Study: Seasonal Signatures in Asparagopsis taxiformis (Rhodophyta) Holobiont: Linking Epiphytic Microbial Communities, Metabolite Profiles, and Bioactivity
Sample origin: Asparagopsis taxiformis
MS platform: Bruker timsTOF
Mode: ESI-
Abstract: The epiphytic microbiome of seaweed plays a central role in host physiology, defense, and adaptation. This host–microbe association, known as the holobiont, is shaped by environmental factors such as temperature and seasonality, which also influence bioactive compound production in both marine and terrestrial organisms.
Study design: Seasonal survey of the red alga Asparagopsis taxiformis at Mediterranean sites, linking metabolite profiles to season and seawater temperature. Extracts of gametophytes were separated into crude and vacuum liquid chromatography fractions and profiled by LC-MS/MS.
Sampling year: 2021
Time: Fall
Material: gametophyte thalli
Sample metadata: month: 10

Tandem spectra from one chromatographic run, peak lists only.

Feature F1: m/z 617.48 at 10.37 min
617.47	37.26
617.44	18.92
602.45	28.08
601.45	100.00
533.37	13.34
532.38	18.73
532.36	16.93
531.37	99.80
365.18	11.95
364.20	8.37
364.19	21.31
363.19	95.41
360.22	8.17
283.27	7.77
255.24	17.13
126.91	7.57

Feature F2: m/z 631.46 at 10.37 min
631.50	3.80
631.46	100.00
430.81	2.85
375.22	4.17
361.21	2.71
281.25	3.14
269.25	12.35
257.24	2.92
256.23	10.09
255.23	27.42
253.22	7.31
242.23	2.71
241.22	17.18

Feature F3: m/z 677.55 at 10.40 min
677.45	23.06
126.91	100.00

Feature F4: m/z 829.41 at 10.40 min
829.41	31.27
812.41	3.14
785.67	21.51
703.51	3.39
702.50	10.67
701.50	18.86
538.31	4.96
537.30	12.41
485.28	4.88
303.22	4.63
302.22	15.71
301.22	100.00
276.20	12.90
275.20	13.65
250.19	9.18
250.18	4.88
249.19	43.26
247.17	9.51
235.08	5.13
145.05	4.22
126.91	20.92

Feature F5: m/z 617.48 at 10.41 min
617.48	44.34
617.44	23.99
603.45	13.06
602.45	28.49
601.45	68.12
586.34	8.78
533.37	11.78
532.38	36.84
531.37	68.95
364.19	25.05
363.18	100.00
283.26	14.34
255.23	15.42
118.02	8.78

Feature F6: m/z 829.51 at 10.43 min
829.41	4.56
785.67	4.91
770.49	2.28
769.49	2.99
769.48	3.01
701.50	3.85
538.31	4.65
537.31	10.38
486.28	2.45
485.28	4.76
303.23	2.48
302.22	15.50
301.22	100.00
253.09	4.07
250.19	11.36
249.19	59.52
126.90	3.07

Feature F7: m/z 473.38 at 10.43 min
473.39	100.00
387.28	8.12

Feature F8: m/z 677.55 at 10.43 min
677.54	18.14
677.45	14.61
126.91	100.00

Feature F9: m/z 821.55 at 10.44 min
821.64	3.68
821.54	100.00
821.51	8.45
821.35	5.07
819.54	5.57
691.44	4.77
608.61	3.78
301.22	4.07
225.01	4.87
126.90	23.66

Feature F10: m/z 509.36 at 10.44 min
126.90	100.00

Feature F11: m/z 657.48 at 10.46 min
657.48	100.00
655.46	0.89
655.43	2.93
401.24	0.83
375.22	2.19
283.26	1.51
282.25	3.93
281.27	1.49
281.25	22.74
269.25	3.35
267.24	2.70
256.24	4.08
255.23	27.05
212.16	0.91

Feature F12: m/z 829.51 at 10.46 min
785.67	2.20
769.49	3.48
538.31	4.18
537.31	13.31
485.27	4.90
302.22	14.64
301.22	100.00
253.09	3.32
250.19	10.49
249.19	67.04
235.08	3.27

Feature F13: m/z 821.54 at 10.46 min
821.66	3.86
821.55	100.00
821.34	5.08
819.53	9.51
236.11	3.58
126.91	13.37

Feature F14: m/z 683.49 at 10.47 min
683.49	100.00
683.45	2.24
533.35	2.97
401.24	5.47
366.28	1.93
282.25	12.03
282.21	1.93
281.25	43.24
126.90	4.11

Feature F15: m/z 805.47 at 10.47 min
805.53	23.22
805.46	100.00
126.91	61.62

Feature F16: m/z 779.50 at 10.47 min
779.49	7.65
720.49	5.83
719.48	6.79
719.46	7.16
702.54	8.50
701.54	7.65
618.49	6.92
617.47	6.31
488.30	5.70
487.29	18.93
473.39	12.87
305.19	5.10
255.23	5.83
252.21	19.06
251.20	100.00
250.19	19.06
249.19	91.16
247.17	6.43
235.08	15.05
167.69	5.70
161.28	5.95
126.90	13.35

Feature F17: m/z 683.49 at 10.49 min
683.49	100.00
533.35	1.54
430.77	1.54
362.23	1.62
361.21	1.97
312.29	2.12
282.26	5.13
281.25	38.62
126.91	2.55

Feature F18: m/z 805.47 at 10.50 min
805.47	100.00
761.58	28.96
161.10	28.52
126.91	46.48

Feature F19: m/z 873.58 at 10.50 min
873.58	100.00
873.47	12.43
871.54	10.54
126.90	12.71

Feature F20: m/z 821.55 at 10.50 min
821.55	100.00
819.54	14.43
692.45	12.13
126.90	41.97

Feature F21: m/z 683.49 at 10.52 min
683.49	100.00
533.35	5.34
400.25	2.59
312.29	3.28
282.25	11.00
281.25	48.24
253.22	1.96
126.90	5.71

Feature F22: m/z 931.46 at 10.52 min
931.46	32.96
804.54	8.48
803.55	14.43
491.32	3.35
126.91	100.00

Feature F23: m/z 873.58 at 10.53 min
873.57	100.00
126.91	33.91

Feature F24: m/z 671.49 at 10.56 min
671.49	100.00
669.41	4.32
612.33	5.54
611.33	8.54
534.34	5.07
385.26	7.51
374.24	6.10
282.28	4.51
281.25	20.65
269.25	12.21
126.90	3.76
116.93	4.79

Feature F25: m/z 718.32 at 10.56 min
313.29	51.71
312.29	100.00
282.28	12.15
253.22	10.74
247.17	11.58
241.21	16.38
126.91	24.29

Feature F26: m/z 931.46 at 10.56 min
931.45	11.65
804.54	5.69
803.54	12.63
309.28	3.34
126.91	100.00

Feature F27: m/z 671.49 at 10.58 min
671.49	100.00
671.43	1.35
671.41	0.80
611.34	1.45
595.30	0.99
594.32	0.82
402.24	0.76
401.24	0.80
389.23	0.96
385.26	1.58
282.25	3.78
281.25	25.85
270.25	2.45
269.25	17.30
255.24	0.67

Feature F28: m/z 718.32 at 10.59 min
701.53	12.41
700.57	9.25
313.29	43.33
312.29	100.00
253.22	8.58
126.91	10.16

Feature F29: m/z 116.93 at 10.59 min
116.93	100.00
100.93	28.52

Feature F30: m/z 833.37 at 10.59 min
833.57	21.39
833.36	57.91
787.67	54.93
786.68	74.37
785.67	100.00
707.46	13.16
706.48	12.83
706.46	16.44
705.45	31.57
532.38	23.02
531.37	13.49
389.23	13.49
302.22	34.20
301.22	17.43
251.19	21.72
250.18	13.82
249.19	22.69
192.04	19.74
126.91	36.84
